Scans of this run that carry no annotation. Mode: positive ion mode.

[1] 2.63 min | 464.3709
(447.2997 35)
(341.0497 999)
(295.1849 144)
(223.0593 125)
(171.1349 150)
(88.1124 142)
(74.0978 505)
(59.0637 26)

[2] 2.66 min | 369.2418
(369.2385 824)
(352.3219 119)
(352.2165 32)
(352.1900 27)
(351.3399 24)
(351.3183 30)
(351.2861 43)
(327.0762 49)
(311.1445 46)
(310.2791 409)
(310.1705 73)
(310.1378 28)
(309.2814 108)
(309.2071 999)
(309.0840 30)
(309.0158 91)
(295.1942 293)
(282.1846 29)
(268.1292 38)
(256.2631 96)
(225.0745 30)
(223.0942 39)
(209.0775 31)
(197.1268 79)
(175.1504 66)
(155.0807 45)
(102.1301 32)
(100.1125 34)
(88.1129 417)
(88.0793 53)

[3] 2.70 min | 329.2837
(329.2859 672)
(311.3105 26)
(311.2763 333)
(288.2843 74)
(271.2497 24)
(271.2357 96)
(270.1362 24)
(269.1940 95)
(252.9991 482)
(251.0030 104)
(187.1442 79)
(177.0001 77)
(176.9841 174)
(175.0078 96)
(174.9937 635)
(152.0649 36)
(133.1034 34)
(109.0999 45)
(100.0765 194)
(98.9859 999)
(95.0456 28)
(83.0843 26)
(59.0637 22)

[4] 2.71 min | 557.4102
(557.4177 999)
(548.9020 157)
(540.4096 37)
(372.2323 281)
(371.2226 90)
(327.2098 43)
(221.1331 47)
(177.1087 121)
(155.0970 10)
(133.0852 22)
(89.0616 22)
(88.1131 7)

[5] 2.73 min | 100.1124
(100.1142 979)
(83.0880 822)
(58.0711 42)
(55.0849 27)
(55.0582 999)
(53.0432 39)

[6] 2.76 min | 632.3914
(632.3894 999)
(614.3973 46)
(614.3762 103)
(491.3711 947)
(341.3011 41)
(242.2800 23)

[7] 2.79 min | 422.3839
(422.3816 652)
(405.3605 273)
(405.2220 42)
(391.2801 125)
(387.3394 41)
(319.2823 999)
(318.2945 38)
(315.0006 62)
(151.0970 203)
(149.0229 107)
(100.1159 28)
(89.0668 53)
(88.1164 76)
(71.0885 24)
(57.0756 32)

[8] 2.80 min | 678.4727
(678.4695 999)
(676.3189 14)
(660.4019 32)
(618.2938 52)
(555.2161 5)
(519.4062 12)
(477.3479 12)
(392.2816 14)
(341.3241 11)
(184.0732 240)
(124.9999 5)

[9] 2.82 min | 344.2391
(344.2404 999)
(327.3154 21)
(327.2851 23)
(327.2030 20)
(327.1884 21)
(327.0777 837)
(327.0077 342)
(268.3003 62)
(251.0459 23)
(251.0031 140)
(242.0914 18)
(233.0388 61)
(215.0270 92)
(188.0546 24)
(175.0406 45)
(174.9922 129)
(174.0369 103)
(168.0568 41)
(153.0716 18)
(152.0649 63)
(133.0880 30)
(102.1308 17)
(98.9852 146)
(89.0609 20)
(88.1145 33)

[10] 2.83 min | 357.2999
(357.2960 999)
(340.3480 280)
(339.3017 279)
(339.2839 642)
(265.2622 99)
(265.2503 74)
(265.2369 99)
(247.2653 143)
(247.2442 596)
(181.1503 122)
(181.0497 41)
(166.1026 117)
(149.1350 111)
(135.1194 106)
(125.1310 34)
(121.1040 100)
(97.0721 120)
(95.0889 30)
(89.1155 57)
(88.1125 128)
(69.0740 25)
(55.0577 90)

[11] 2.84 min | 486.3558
(486.3624 999)
(451.3842 143)
(261.9566 82)
(100.1209 17)
(88.1140 185)
(59.0686 39)

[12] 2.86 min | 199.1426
(199.1445 887)
(158.0164 83)
(157.9782 516)
(157.9695 167)
(157.0975 443)
(156.0717 442)
(116.9512 215)
(116.9436 143)
(98.9776 999)
(74.1032 38)
(57.9394 101)
(54.9970 66)

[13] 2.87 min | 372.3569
(372.3580 586)
(355.2055 80)
(355.1922 40)
(355.1377 40)
(355.1094 970)
(337.3077 156)
(319.2910 76)
(295.2621 73)
(283.2585 233)
(247.0468 67)
(193.2050 59)
(165.1663 55)
(125.1303 95)
(115.0631 91)
(101.0609 21)
(88.1127 120)
(59.0623 999)

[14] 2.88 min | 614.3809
(614.3786 999)
(612.4226 22)
(555.3046 17)
(458.9922 11)
(447.3495 130)
(395.3414 11)
(395.3250 17)
(395.3109 40)
(348.1263 28)
(341.3049 162)
(292.0863 6)
(274.0858 12)
(267.2752 6)
(232.0821 11)
(176.1083 30)
(133.0683 6)

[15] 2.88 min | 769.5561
(769.5521 382)
(711.4007 39)
(709.4265 26)
(413.2660 999)
(379.2879 93)
(184.0742 26)

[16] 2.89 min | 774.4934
(774.4869 999)
(756.4761 187)
(675.1424 5)
(633.4718 96)
(633.4485 31)
(615.5007 16)
(615.4586 208)
(462.3063 6)
(351.2108 5)
(341.3187 5)
(339.2897 28)
(320.2393 7)
(277.1779 49)
(277.1642 13)
(231.1745 10)
(184.0711 21)

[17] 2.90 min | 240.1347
(240.1345 999)
(223.1171 300)
(223.0889 57)
(198.1251 54)
(198.0904 27)
(195.1376 80)
(195.1218 80)
(180.9845 52)
(127.1017 105)
(127.0864 267)
(89.0624 36)
(85.0435 183)
(84.0857 35)

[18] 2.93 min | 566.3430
(530.1383 162)
(506.2972 756)
(506.2851 105)
(504.2832 210)
(479.2823 154)
(467.3323 101)
(445.2408 478)
(425.3687 97)
(425.3362 999)
(425.3180 934)
(184.0766 466)
(88.1134 132)
(85.0338 65)

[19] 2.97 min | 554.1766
(554.1757 250)
(537.1615 35)
(537.1358 42)
(519.1371 107)
(445.1306 23)
(429.0924 35)
(415.0370 22)
(413.2607 33)
(371.1023 999)
(355.0692 828)
(341.0258 61)
(297.0892 30)
(297.0816 36)
(281.0498 247)
(266.9977 258)
(223.0640 304)
(207.0305 135)
(73.0485 20)

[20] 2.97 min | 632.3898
(632.3871 999)
(614.3972 300)
(614.3670 26)
(614.3507 52)
(572.2315 84)
(512.2297 48)
(491.4059 23)
(491.3690 537)
(341.3035 104)
(184.0626 29)
(123.0774 47)

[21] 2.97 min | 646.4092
(646.4069 999)
(644.3552 14)
(628.3583 17)
(505.3869 700)
(395.3123 68)
(392.2926 21)
(341.3057 114)
(239.1304 23)
(165.0937 33)

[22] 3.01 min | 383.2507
(383.2543 298)
(365.3508 22)
(341.2320 62)
(324.2257 20)
(323.2253 999)
(322.9894 32)
(322.2037 20)
(309.2127 47)

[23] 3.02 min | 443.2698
(443.2708 404)
(383.2833 100)
(383.2529 318)
(341.2445 30)
(341.2263 25)
(323.2568 47)
(323.2255 999)
(309.2110 349)

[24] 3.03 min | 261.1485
(219.0550 149)
(201.1018 71)
(201.0628 36)
(201.0217 71)
(191.0869 279)
(177.0636 67)
(160.0410 287)
(159.9905 64)
(159.0425 64)
(159.0280 157)
(158.9959 191)
(141.0398 209)
(141.0100 209)
(140.0049 353)
(99.9792 176)
(98.9775 999)

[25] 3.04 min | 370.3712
(370.3685 487)
(353.3354 295)
(335.3138 44)
(334.3543 58)
(329.2465 257)
(329.2224 43)
(311.1817 28)
(310.3059 70)
(310.2760 56)
(191.1777 44)
(188.0444 115)
(156.0729 40)
(109.1059 62)
(102.1306 24)
(100.1102 48)
(88.1126 999)
(88.0779 72)

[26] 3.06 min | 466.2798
(466.2778 999)
(449.4041 58)
(449.3799 77)
(448.3208 24)
(428.2799 15)
(425.1259 24)
(406.2512 21)
(406.2305 89)
(405.2213 45)
(398.2101 18)
(396.2031 11)
(386.3174 11)
(384.2078 24)
(383.2360 11)
(382.1798 35)
(370.1899 18)
(354.1540 31)
(342.1552 22)
(328.1432 68)
(324.2374 22)
(324.2207 14)
(323.2321 13)
(314.1160 40)
(312.3254 25)
(300.0922 20)
(294.3177 50)
(263.2395 21)
(245.2288 20)
(239.1485 21)
(219.2159 11)
(212.0368 13)
(204.0486 60)
(187.0208 63)
(184.0692 13)
(151.0217 15)
(83.0832 19)

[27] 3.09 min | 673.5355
(673.5331 736)
(631.5033 23)
(613.5034 227)
(389.2619 56)
(367.2824 176)
(329.2426 999)

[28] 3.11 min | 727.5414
(727.5385 98)
(667.5164 999)
(607.4954 156)
(443.2677 160)
(383.2477 59)
(323.2259 119)
(309.2086 169)

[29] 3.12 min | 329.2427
(329.2421 999)
(311.2789 7)
(266.2262 6)
(252.9954 90)
(250.9997 46)
(177.0027 11)
(176.9863 36)
(174.9934 87)
(98.9850 192)
(88.1141 11)
(83.0872 9)
(80.9767 22)
(59.0635 6)

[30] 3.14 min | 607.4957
(607.4914 700)
(547.3542 37)
(547.2618 25)
(341.2336 63)
(323.2268 999)

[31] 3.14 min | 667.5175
(667.5157 999)
(649.5073 18)
(607.4985 187)
(383.2498 38)
(365.2299 11)
(341.2337 15)
(327.2183 7)
(323.2247 310)
(322.2003 9)
(309.2095 219)

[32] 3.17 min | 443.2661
(443.2676 294)
(426.4037 25)
(383.2903 66)
(383.2510 238)
(341.2343 24)
(323.2263 999)
(309.2107 236)

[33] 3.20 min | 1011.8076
(1011.8109 999)
(951.6779 36)
(727.5446 126)
(667.5161 942)
(653.5063 27)
(635.4851 39)
(383.2492 32)
(309.2059 55)

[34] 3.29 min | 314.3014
(314.3047 972)
(297.2699 53)
(297.2475 35)
(296.2974 999)
(279.2169 51)
(268.2965 34)
(255.0936 65)
(219.1642 30)
(206.0900 66)
(150.0299 56)
(149.0260 222)
(140.1164 36)
(129.0620 47)
(100.1105 46)
(100.0694 77)
(92.0627 112)
(91.0545 120)
(88.1109 101)
(86.0649 29)
(83.0912 28)
(71.0882 35)
(59.0679 31)
(57.0728 31)

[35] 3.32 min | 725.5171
(725.5151 999)
(723.2158 7)
(717.5278 65)
(717.0078 87)
(708.4077 29)
(666.5009 21)
(665.5474 103)
(665.5029 23)
(665.2425 70)
(665.0951 7)
(664.2945 7)
(584.4283 26)
(542.5109 6)
(542.4829 31)
(413.2892 11)
(413.2644 170)
(413.2427 11)
(392.3047 11)
(392.2799 52)
(391.2874 36)
(377.8106 16)
(335.1662 20)
(335.1256 243)
(309.1741 10)
(185.0802 7)
(184.0708 60)
(177.1090 18)
(133.0835 22)
(89.0562 17)

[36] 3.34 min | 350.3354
(332.9967 428)
(308.2033 206)
(290.3047 999)
(267.1500 192)
(223.1312 351)
(221.0971 698)
(196.1722 164)
(182.1580 633)
(179.0426 157)
(155.0761 146)
(112.0799 373)
(102.1273 474)
(98.9887 467)
(98.9848 233)
(88.1106 936)
(85.1040 325)
(84.0850 323)

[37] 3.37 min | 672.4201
(672.4229 999)
(654.4083 227)
(629.3738 40)
(577.0592 31)
(547.0327 40)
(531.4055 793)
(467.3652 24)
(465.3602 22)
(341.3040 77)
(184.0768 22)
(145.1030 27)

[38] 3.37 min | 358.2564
(358.2567 999)
(341.0961 474)
(313.1398 11)
(274.9792 13)
(265.0578 30)
(256.9675 70)
(188.0521 18)
(176.0584 19)
(175.0438 23)
(174.0358 80)
(167.0819 11)
(117.0184 11)
(91.0540 14)

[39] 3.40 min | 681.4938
(681.4937 999)
(679.3317 27)
(673.4907 36)
(672.9948 90)
(672.9677 30)
(664.4619 36)
(664.4000 18)
(638.3215 35)
(637.3110 26)
(603.3681 34)
(540.4502 24)
(423.1855 7)
(398.2936 21)
(387.9827 14)
(341.3377 11)
(286.1695 19)
(221.1345 10)
(199.1314 20)
(184.0668 19)
(177.1147 58)
(177.1019 9)
(133.0919 17)
(133.0839 11)
(102.0723 10)
(89.0603 16)
(88.1138 6)

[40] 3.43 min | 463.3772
(463.3732 999)
(446.1269 74)
(445.3636 200)
(445.3358 24)
(430.0868 44)
(428.2981 48)
(427.3580 60)
(417.3813 12)
(403.3623 101)
(403.3362 12)
(399.3691 58)
(376.2273 94)
(373.3078 34)
(372.2328 45)
(342.0325 21)
(336.2118 11)
(191.1146 24)
(184.0701 13)
(177.0920 59)
(166.0937 22)
(139.0708 7)
(119.1026 13)
(59.0689 18)
(59.0620 16)

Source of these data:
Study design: Lipidomics of plasma, kidney, sciatic nerve and retina from control (db/m) and diabetic (db/db) mice. The study compares diabetic with control animals within each tissue to look at microvascular complications.
Run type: pooled QC
Dataset: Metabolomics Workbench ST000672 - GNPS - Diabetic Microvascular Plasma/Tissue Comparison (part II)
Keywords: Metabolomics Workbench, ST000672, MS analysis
